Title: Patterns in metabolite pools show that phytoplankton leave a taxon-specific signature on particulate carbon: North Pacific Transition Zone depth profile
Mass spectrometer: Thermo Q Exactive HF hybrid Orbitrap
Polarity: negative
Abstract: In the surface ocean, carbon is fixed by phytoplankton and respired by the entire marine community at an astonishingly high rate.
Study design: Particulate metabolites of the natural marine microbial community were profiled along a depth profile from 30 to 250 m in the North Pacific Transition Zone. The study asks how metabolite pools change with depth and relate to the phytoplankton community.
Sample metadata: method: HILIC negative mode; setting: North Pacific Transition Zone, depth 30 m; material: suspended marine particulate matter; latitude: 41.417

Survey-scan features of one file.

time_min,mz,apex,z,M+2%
13.99,103.003,1.7e6,-,-
14.01,60.983,1.0e6,-,-
14.03,133.013,2.1e7,1,1
14.03,115.003,1.3e6,-,-
14.10,241.012,1.1e6,-,-
14.12,80.964,1.3e6,-,-
14.12,114.935,9.2e5,-,-
14.16,346.872,7.8e5,-,-
14.18,106.040,2.0e6,-,-
14.18,60.983,9.7e5,-,-
14.18,107.035,7.9e5,-,-
14.21,60.967,8.1e5,-,-
14.29,60.870,7.0e5,-,-
14.33,90.970,8.5e5,-,-
14.36,166.054,1.7e6,1,-
14.38,62.996,6.6e6,-,-
14.41,106.040,1.8e6,-,-
14.49,223.046,1.6e6,1,-
14.53,149.008,1.5e6,-,-
14.58,123.901,2.1e6,-,-
14.58,171.991,1.1e6,-,-
14.62,106.040,4.8e6,-,-
14.62,96.977,2.6e6,-,-
14.62,107.035,1.7e6,-,-
14.62,195.932,1.1e6,-,-
14.62,330.843,9.5e5,-,-
14.62,407.890,9.4e5,-,-
14.64,292.896,8.7e6,-,-
14.64,176.916,4.0e6,-,-
14.64,390.863,1.8e6,-,-
14.64,620.851,1.3e6,-,-
14.64,140.977,8.4e5,-,-
14.65,96.959,1.9e9,1,5
14.65,97.958,1.6e7,-,-
14.65,196.931,5.2e6,-,-
14.65,97.205,2.2e6,-,-
14.65,96.714,2.2e6,-,-
14.65,505.857,2.0e6,-,-
14.65,294.891,1.5e6,-,-
14.65,84.008,9.0e5,-,-
14.65,95.983,7.1e5,-,-
14.65,60.870,6.7e5,-,-
14.67,194.927,3.1e8,-,-
14.67,196.923,3.0e7,-,-
14.67,79.956,8.6e6,-,-
14.67,195.927,4.4e6,-,-
14.67,97.963,3.1e6,-,-
14.67,60.983,1.1e6,-,-
14.67,81.952,7.2e5,-,-
14.70,95.951,9.1e5,-,-
14.70,100.959,7.7e5,-,-
14.79,96.714,1.5e6,-,-
14.81,96.909,2.3e6,-,-
14.81,60.967,1.2e6,-,-
14.82,97.009,1.8e6,-,-
14.82,61.017,9.3e5,-,-
14.87,97.958,1.1e7,-,-
14.93,96.942,1.8e6,-,-
14.96,60.983,9.0e5,-,-
14.98,96.714,1.3e6,-,-
14.98,60.870,7.0e5,-,-
15.01,61.001,1.2e6,-,-
15.01,60.983,1.0e6,-,-
15.04,337.907,9.2e5,-,-
15.06,60.008,2.6e6,-,-
15.07,103.998,1.9e6,-,-
15.07,114.935,1.1e6,-,-
15.09,60.983,1.0e6,-,-
15.12,60.967,9.5e5,-,-
15.13,61.017,7.6e5,-,-
15.13,125.899,7.3e5,-,-
15.15,60.870,8.6e5,-,-
15.15,96.714,8.5e5,-,-
15.26,125.899,8.0e5,-,-
15.37,118.941,6.7e5,-,-
15.39,60.983,1.1e6,-,-
15.39,60.870,7.4e5,-,-
15.40,60.967,1.0e6,-,-
15.45,60.983,9.8e5,-,-
15.51,248.974,3.1e7,1,-
15.51,98.963,6.7e6,-,-
15.51,216.909,4.4e6,-,-
15.51,79.956,3.9e6,-,-
15.51,292.896,2.2e6,-,-
15.51,96.941,1.1e6,-,-
15.51,96.909,6.9e5,-,-
15.64,61.017,7.5e5,-,-
15.72,60.870,7.4e5,-,-
15.73,83.024,8.3e5,-,-
15.78,60.983,1.0e6,-,-
15.79,88.987,5.5e6,-,-
15.89,98.955,4.1e6,-,-
15.89,106.040,2.5e6,-,-
15.93,60.981,7.4e5,-,-
15.95,60.967,1.0e6,-,-
16.01,98.955,4.0e6,-,-
16.01,60.983,1.1e6,-,-
16.04,107.035,7.7e5,-,-
16.09,98.955,3.4e6,-,-
16.12,60.983,1.0e6,-,-
16.20,61.017,8.3e5,-,-
16.26,106.040,2.9e6,-,-
16.26,83.024,8.2e5,-,-
16.29,60.983,1.1e6,-,-
16.31,123.901,1.6e6,-,-
16.34,116.928,7.6e5,-,-
16.42,114.935,8.8e5,-,-
16.43,60.870,7.0e5,-,-
16.53,83.024,8.5e5,-,-
16.53,107.035,7.6e5,-,-
16.57,98.955,2.4e6,-,-
16.57,60.983,1.1e6,-,-
16.57,60.870,6.5e5,-,-
16.71,60.983,1.1e6,-,-
16.76,106.040,3.6e6,1,-
16.76,107.035,1.2e6,-,-
16.76,109.040,1.2e6,-,-
16.76,83.024,1.1e6,-,-
16.76,132.056,6.7e5,-,-
16.79,116.928,1.0e6,-,-
16.79,114.935,8.1e5,-,-
16.82,60.983,1.1e6,-,-
16.95,60.967,8.3e5,-,-
16.99,60.983,1.0e6,-,-
17.10,114.935,9.1e5,-,-
17.26,107.035,9.7e5,-,-
17.26,83.024,8.6e5,-,-
17.29,60.967,1.2e6,-,-
17.30,61.017,9.1e5,-,-
17.33,123.901,1.5e6,-,-
17.40,106.040,3.0e6,-,-
17.40,132.056,6.7e5,-,-
17.46,123.901,1.6e6,-,-
17.52,98.966,5.2e6,-,-
17.52,60.983,1.1e6,-,-
17.55,60.982,7.6e5,-,-
17.60,61.017,7.2e5,-,-
17.75,173.104,3.8e6,-,-
17.75,191.019,1.6e6,-,-
17.77,114.935,8.8e5,-,-
17.77,131.082,6.8e5,-,-
17.78,116.928,1.7e6,-,-
17.78,209.009,9.3e5,-,-
17.80,106.040,2.5e6,-,-
17.80,134.894,6.5e5,-,-
17.83,98.966,6.1e6,-,-
17.92,83.024,8.4e5,-,-
17.96,60.967,9.7e5,-,-
17.96,61.017,8.3e5,-,-
17.98,60.983,1.0e6,-,-
18.07,106.040,3.2e6,-,-
18.07,109.040,9.1e5,-,-
18.07,107.035,9.1e5,-,-
18.07,132.056,8.3e5,-,-
18.15,98.966,4.7e6,-,-
18.35,60.870,7.1e5,-,-
18.52,98.966,4.7e6,-,-
18.55,60.967,9.4e5,-,-
18.60,98.966,5.0e6,-,-
18.62,61.001,1.3e6,-,-
18.62,114.935,9.8e5,-,-
18.70,61.001,7.1e5,-,-
18.88,61.017,7.8e5,-,-
18.94,60.870,7.2e5,-,-
19.02,60.967,8.7e5,-,-
19.04,83.024,9.9e5,-,-
19.05,60.008,2.5e6,-,-
19.05,60.983,1.1e6,-,-
19.07,118.941,7.0e5,-,-
19.13,107.035,9.3e5,-,-
19.16,60.967,1.1e6,-,-
19.24,60.983,1.1e6,-,-
19.26,60.008,2.5e6,-,-
19.27,60.967,1.1e6,-,-
19.37,61.115,9.3e5,-,-
19.37,60.870,9.0e5,-,-
19.45,60.008,3.1e6,-,-
19.45,60.983,1.1e6,-,-
19.45,238.892,7.9e5,-,-
19.51,60.870,8.0e5,-,-
19.70,62.996,7.4e6,-,-
19.73,60.983,1.2e6,-,-
19.73,60.870,6.8e5,-,-
19.76,106.040,5.5e6,1,-
19.76,107.035,2.0e6,-,-
19.76,132.056,1.2e6,-,-
19.78,109.040,2.0e6,-,-
19.78,83.024,1.8e6,-,-
19.78,145.051,1.1e6,-,-
19.78,91.029,7.7e5,-,-
19.78,136.051,6.8e5,-,-
19.78,148.051,6.6e5,-,-
19.78,65.013,6.6e5,-,-
19.87,96.959,5.5e6,-,-
19.87,60.982,1.0e6,-,-
19.89,60.967,9.0e5,-,-
19.90,107.035,1.2e6,-,-
19.92,166.054,1.1e6,-,-
19.98,60.983,1.1e6,-,-
20.06,83.024,1.3e6,-,-
